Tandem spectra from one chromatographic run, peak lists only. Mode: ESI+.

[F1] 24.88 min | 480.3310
91.052 18
93.064 12
95.080 9
103.049 12
105.065 22
107.047 11
119.076 9
121.065 58
122.067 18
132.092 9
133.084 46
291.227 100
292.228 24
301.143 10
309.182 12
335.266 14
367.312 8
384.303 9
415.245 9
441.277 15
459.285 10
480.327 11

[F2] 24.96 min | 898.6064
101.060 27
115.080 30
133.086 28
248.206 43
274.235 27
290.200 32
292.234 49
293.237 32
310.084 29
343.152 50
344.128 71
411.362 31
467.263 49
548.341 31
585.300 39
622.279 85
623.250 58
769.480 27
778.299 43
882.577 100
883.593 62
884.549 74

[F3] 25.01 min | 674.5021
117.085 2
133.083 4
135.074 2
287.253 8
288.255 3
307.255 2
309.190 4
335.253 5
343.132 4
353.224 4
383.200 4
394.282 2
395.273 2
503.297 4
535.314 2
573.399 2
657.473 43
658.474 22
659.483 3
661.447 25
662.471 2
674.501 100

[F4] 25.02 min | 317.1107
99.079 57
102.086 58
105.065 48
107.081 37
111.020 99
121.093 47
123.011 37
130.077 43
131.081 40
135.069 49
176.872 11
259.135 59
272.022 16
272.137 32
274.154 41
280.228 34
284.089 45
297.063 29
299.204 42
301.239 57
315.203 57
317.113 100

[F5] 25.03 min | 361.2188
91.054 12
105.037 18
108.051 12
111.003 44
113.010 19
120.074 15
121.105 15
129.015 100
132.974 13
159.816 12
177.109 14
185.062 16
266.240 10
276.039 14
281.338 12
287.194 12
301.146 11
328.235 16
329.153 19
334.217 12
341.282 30
342.283 17

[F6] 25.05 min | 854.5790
115.076 5
117.089 9
121.071 8
133.079 9
289.244 5
291.226 21
292.237 14
317.250 7
343.142 5
372.219 4
398.237 6
442.289 4
497.304 11
499.285 6
559.282 5
561.285 5
794.536 5
837.546 16
838.556 83
839.557 46
840.573 8
854.583 100

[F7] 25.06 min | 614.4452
95.071 4
96.084 4
130.036 5
133.081 9
227.197 8
271.216 11
272.237 4
301.133 12
316.186 18
336.264 4
337.236 6
343.112 6
359.278 15
383.196 5
415.253 5
465.332 5
596.479 4
597.420 81
598.422 29
599.402 8
600.425 5
614.444 100

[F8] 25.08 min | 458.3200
91.060 33
94.069 30
111.112 29
119.062 32
121.071 74
133.076 43
135.098 27
271.136 48
277.267 35
287.025 30
307.207 32
315.173 100
339.117 29
356.196 29
377.261 29
394.228 30
397.255 37
421.289 29
429.249 29
437.229 37
441.295 31
456.407 54

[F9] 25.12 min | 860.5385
110.094 35
275.229 31
281.114 31
343.148 25
420.284 32
421.270 27
447.295 26
450.312 34
481.066 33
506.216 29
509.286 37
536.218 29
565.282 32
585.332 31
586.058 36
591.533 25
619.321 32
684.308 31
727.470 35
728.444 31
825.595 27
860.536 100

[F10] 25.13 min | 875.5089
254.239 72
277.112 82
332.220 72
341.048 84
344.131 82
345.134 60
463.207 62
465.280 74
466.232 88
482.389 62
503.343 62
512.315 100
569.390 66
600.290 86
637.904 64
648.311 88
681.296 72
695.249 64
716.571 80
830.346 70
860.563 84
860.696 70

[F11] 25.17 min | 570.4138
95.081 12
105.059 8
109.099 16
131.077 7
133.091 9
149.023 62
227.197 10
271.220 13
273.185 7
279.157 67
291.226 57
292.216 8
293.234 13
297.197 8
301.145 37
302.146 6
335.262 7
359.281 9
553.392 100
554.396 12
568.436 17
570.405 61

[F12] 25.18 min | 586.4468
117.081 5
133.082 13
154.089 5
287.258 12
291.231 10
301.134 6
309.198 6
327.194 8
335.251 5
371.220 5
411.345 5
415.253 29
416.252 7
447.256 9
481.364 9
525.387 9
569.421 100
570.429 31
571.420 7
573.390 41
584.494 31
586.447 85

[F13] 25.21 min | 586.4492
117.088 5
133.081 12
265.171 4
287.252 28
291.228 13
301.134 4
309.189 5
335.245 5
353.218 5
371.218 5
372.243 5
411.347 5
415.250 15
416.256 8
447.253 9
525.391 5
569.420 100
570.427 34
571.425 8
573.394 36
584.499 25
586.451 88

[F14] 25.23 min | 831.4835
111.112 5
122.040 6
131.048 5
251.035 7
282.281 5
285.227 5
316.117 10
343.120 14
344.116 5
356.122 5
379.119 5
402.289 5
404.165 13
445.311 5
454.344 5
476.142 5
485.356 5
520.154 5
602.349 5
608.313 5
679.416 6
831.485 100

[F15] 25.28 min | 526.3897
95.077 22
103.051 13
111.083 17
121.064 20
133.082 18
227.200 42
287.265 14
291.233 14
301.137 17
327.213 36
328.193 18
339.299 43
355.262 15
356.278 15
359.276 44
361.301 16
431.275 17
454.358 15
509.369 100
510.371 28
524.443 16
526.385 39

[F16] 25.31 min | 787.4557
100.081 1
101.050 1
317.143 1
344.285 2
354.218 2
357.142 1
371.205 1
373.323 1
383.155 1
393.297 1
404.174 2
405.172 2
419.133 1
432.230 1
493.265 1
524.488 1
541.290 3
624.457 1
658.550 2
679.740 2
711.014 1
787.454 100

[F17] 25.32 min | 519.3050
95.077 13
105.070 13
112.039 18
114.036 30
115.018 25
130.046 19
270.070 76
279.144 12
288.084 78
300.086 14
301.140 20
357.243 100
358.260 21
359.247 24
367.339 25
384.225 13
398.270 26
403.248 27
426.276 13
444.270 56
503.333 14
519.303 19

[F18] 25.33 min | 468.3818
89.055 5
95.083 6
111.060 8
112.065 7
133.087 10
283.172 100
284.178 15
299.259 90
303.143 5
307.384 6
328.135 7
339.143 6
361.269 6
407.267 5
424.373 13
429.304 14
433.268 6
448.269 9
451.348 6
452.398 5
453.324 8
466.451 6

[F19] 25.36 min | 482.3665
95.075 58
102.121 44
104.108 61
105.034 50
109.096 76
133.076 73
227.202 68
271.219 43
284.276 41
297.141 62
317.273 51
337.064 57
343.113 42
359.215 51
381.232 42
404.824 58
423.293 50
429.287 85
445.317 56
465.334 100
466.348 81
480.370 48

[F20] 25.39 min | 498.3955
130.042 8
133.083 13
134.087 3
271.127 2
283.171 15
287.258 13
291.230 6
315.188 3
327.204 41
328.193 3
359.198 8
390.203 3
393.316 3
427.292 2
429.334 3
437.346 8
481.372 100
482.380 23
483.372 6
485.343 6
496.316 2
498.397 7

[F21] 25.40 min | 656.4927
97.059 4
99.075 8
115.070 9
117.084 5
130.038 4
157.112 6
273.197 4
309.213 7
321.151 4
331.240 9
343.123 9
344.134 4
359.105 5
367.261 5
404.193 3
426.299 4
483.328 3
639.471 28
640.465 11
654.380 4
654.514 6
656.490 100

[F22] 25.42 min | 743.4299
101.053 1
130.036 1
131.056 1
292.162 1
299.270 1
319.230 1
337.199 1
343.120 1
382.200 1
404.163 1
444.125 1
449.259 1
462.222 1
493.284 1
499.302 1
683.441 1
694.546 1
709.515 1
727.462 1
740.628 1
741.433 3
743.431 100

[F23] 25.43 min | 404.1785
105.067 4
109.105 3
110.049 3
123.085 3
129.068 4
136.123 3
258.069 3
262.208 2
270.067 9
277.215 3
283.189 3
290.149 2
310.328 3
327.304 3
346.244 3
351.298 3
355.913 3
365.271 3
367.280 3
390.155 3
402.390 3
404.179 100

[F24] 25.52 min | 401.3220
91.053 6
98.997 12
105.068 17
117.062 6
119.077 8
165.133 14
256.069 6
259.214 7
269.261 7
277.214 78
278.216 19
279.285 5
295.222 78
296.220 8
297.102 14
331.333 7
347.244 6
359.203 7
365.296 33
366.314 13
367.344 7
399.271 100

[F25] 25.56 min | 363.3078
80.049 55
91.056 59
105.068 61
142.028 73
263.094 54
273.169 34
279.073 12
287.238 8
288.182 22
301.166 59
305.273 54
307.153 36
311.222 47
313.242 39
317.994 27
320.260 61
321.243 100
322.252 100
335.140 68
343.222 32
352.360 26
361.354 32

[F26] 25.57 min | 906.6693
155.118 18
270.043 21
291.210 19
311.122 100
343.229 19
344.246 19
408.287 21
423.300 26
429.380 18
467.316 17
479.297 18
508.291 20
509.291 46
515.229 17
535.256 21
571.463 18
610.373 47
612.331 18
642.424 30
723.478 21
779.394 16
891.623 37

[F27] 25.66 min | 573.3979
133.090 100
265.156 21
271.735 15
279.163 16
290.166 16
291.227 85
292.230 29
297.234 60
301.145 29
301.264 54
309.191 25
335.248 21
353.217 28
384.196 15
430.245 20
448.258 23
460.285 15
496.407 32
531.336 20
540.346 19
571.309 15
571.465 15

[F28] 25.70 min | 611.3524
101.055 1
247.136 1
263.291 1
301.137 1
316.110 1
320.246 1
323.323 1
331.225 1
332.234 1
333.209 1
346.962 1
355.054 1
491.046 1
523.256 1
575.422 1
591.364 1
595.447 1
596.464 1
597.447 1
608.384 1
609.346 3
611.354 100

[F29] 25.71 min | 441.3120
107.080 60
122.060 27
133.089 25
238.151 25
279.203 31
280.215 43
291.235 33
297.244 100
298.111 28
298.265 88
299.265 38
315.170 43
324.077 50
327.290 31
338.350 35
357.158 44
372.283 25
377.335 25
401.193 33
403.241 25
422.375 27
439.288 40

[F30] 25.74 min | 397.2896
95.083 100
98.090 32
98.981 34
107.078 67
109.098 47
117.103 34
119.080 34
190.103 29
253.178 32
271.161 40
288.185 36
299.225 41
307.212 31
309.302 31
312.149 36
363.244 38
365.117 36
377.263 37
378.289 37
379.355 31
380.356 30
381.263 30

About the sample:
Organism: Bacteria (unidentified marine isolate)
MS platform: micrOTOF-Q II
Preparation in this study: Cultures in A1 liquid medium extracted with ethyl acetate; reverse phase C18 LC-MS on micrOTOF-Q II, electrospray positive mode.
Sample: extract: ethyl acetate; medium: A1 liquid medium; material: bacterial culture extract; insecticidal activity class: C; method: C18 reverse phase, ESI positive, micrOTOF-Q II
Data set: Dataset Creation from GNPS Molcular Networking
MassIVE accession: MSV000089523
